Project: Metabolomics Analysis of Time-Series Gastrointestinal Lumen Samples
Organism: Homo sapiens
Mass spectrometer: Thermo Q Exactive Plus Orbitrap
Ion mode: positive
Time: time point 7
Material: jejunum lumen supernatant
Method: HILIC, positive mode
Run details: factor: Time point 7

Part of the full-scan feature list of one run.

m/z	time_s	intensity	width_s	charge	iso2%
276.1349	452	1.9e5	2	-	-
182.0793	453	1.2e6	3	1	-
70.0654	453	8.3e5	14	-	-
133.0322	453	5.3e5	3	-	-
75.0936	453	2.1e5	17	-	-
160.0373	453	1.1e6	3	1	-
141.0823	453	4.5e5	3	-	-
157.1028	453	3.5e5	3	-	-
202.0732	453	3.0e5	3	-	-
112.1033	453	1.9e5	2	-	-
429.1377	453	1.9e5	3	-	-
627.3729	454	3.8e5	3	1	-
641.2959	454	2.1e5	2	2	-
261.0589	454	2.0e5	3	-	-
267.1349	454	1.9e5	3	-	-
237.1241	454	5.4e5	3	-	-
176.0922	454	2.3e5	3	-	-
88.0759	455	2.3e6	3	-	-
106.0865	455	6.6e5	3	-	-
74.0991	455	3.4e5	6	-	-
72.0810	456	8.0e5	7	-	-
88.1123	456	7.8e5	10	-	-
433.2374	456	2.0e5	3	-	-
70.0653	456	1.1e6	4	-	-
86.0602	456	2.3e5	3	-	-
75.0999	457	2.0e6	1	-	-
116.1073	457	1.1e6	12	-	-
117.1389	457	6.5e5	21	-	-
214.0324	457	4.8e5	15	-	-
333.0592	457	4.3e5	3	-	-
340.1613	457	3.1e5	3	-	-
312.1298	457	1.9e5	3	-	-
399.1272	458	4.2e5	3	-	-
247.0796	458	3.5e5	3	-	-
74.0941	458	3.5e5	9	-	-
278.1720	458	2.5e5	2	-	-
215.1033	458	2.4e5	4	-	-
135.1019	459	5.2e5	94	-	-
255.0964	459	4.6e5	3	-	-
214.0300	459	3.5e5	5	-	-
288.1925	459	2.0e5	3	-	-
223.1083	460	1.3e6	2	1	-
70.0654	460	1.2e6	3	-	-
324.0146	460	2.0e5	10	-	-
300.1926	460	1.9e5	13	-	-
88.0759	460	2.3e6	7	-	-
202.9975	461	2.9e5	2	-	-
118.0654	461	1.7e6	7	-	-
180.0871	462	8.5e5	10	-	-
72.0810	462	8.4e5	2	-	-
214.1486	462	4.5e5	14	1	-
287.0745	462	4.1e5	7	-	-
267.1348	462	2.8e5	3	-	-
145.0499	462	2.8e5	11	-	-
282.9966	462	2.3e5	11	-	-
127.0393	462	2.0e5	9	-	-
271.0755	462	1.8e6	3	1	7
383.1170	462	1.8e6	10	1	3
293.0574	462	8.8e5	3	-	-
315.0395	462	1.9e5	2	-	-
194.1182	463	2.1e6	16	-	-
219.0271	463	1.8e6	10	1	-
102.1280	463	1.4e6	6	-	-
117.1389	463	9.1e5	4	-	-
371.1548	463	3.3e5	2	-	-
85.0286	463	3.2e5	10	-	-
244.0801	463	2.7e5	15	-	-
202.0692	463	2.3e5	7	-	-
88.0759	463	2.0e6	7	-	-
246.0956	463	1.0e6	3	-	-
414.0466	463	5.4e5	10	1	-
198.0979	463	4.1e5	10	-	-
233.0640	463	2.0e5	7	-	-
70.0653	464	1.9e6	4	-	-
74.1075	464	2.0e5	3	-	-
115.1233	465	2.3e6	12	-	-
102.1280	465	1.6e6	4	-	-
180.0497	465	1.0e6	8	-	-
117.1389	465	9.6e5	14	-	-
88.1123	465	7.4e5	64	-	-
74.0853	465	4.5e5	5	-	-
214.0347	465	4.4e5	9	-	-
305.0851	465	2.9e5	2	-	-
69.0450	465	2.1e5	24	-	-
187.1194	465	6.2e5	3	-	-
291.1059	465	4.4e5	3	-	-
158.0677	465	3.5e5	10	-	-
203.1076	465	2.0e5	2	-	-
203.1397	466	7.7e5	12	-	-
75.1000	466	2.3e6	2	-	-
226.0457	466	2.9e5	6	-	-
90.9769	467	9.9e5	2	-	-
214.1447	467	3.4e5	5	-	-
225.0353	467	2.7e5	7	-	-
221.0431	467	1.9e5	2	-	-
80.1311	467	1.1e6	1	-	-
116.0709	467	7.4e5	1	-	-
385.1328	467	2.5e5	2	-	-
215.1396	468	1.1e6	5	1	-
214.0858	468	1.8e6	4	-	-
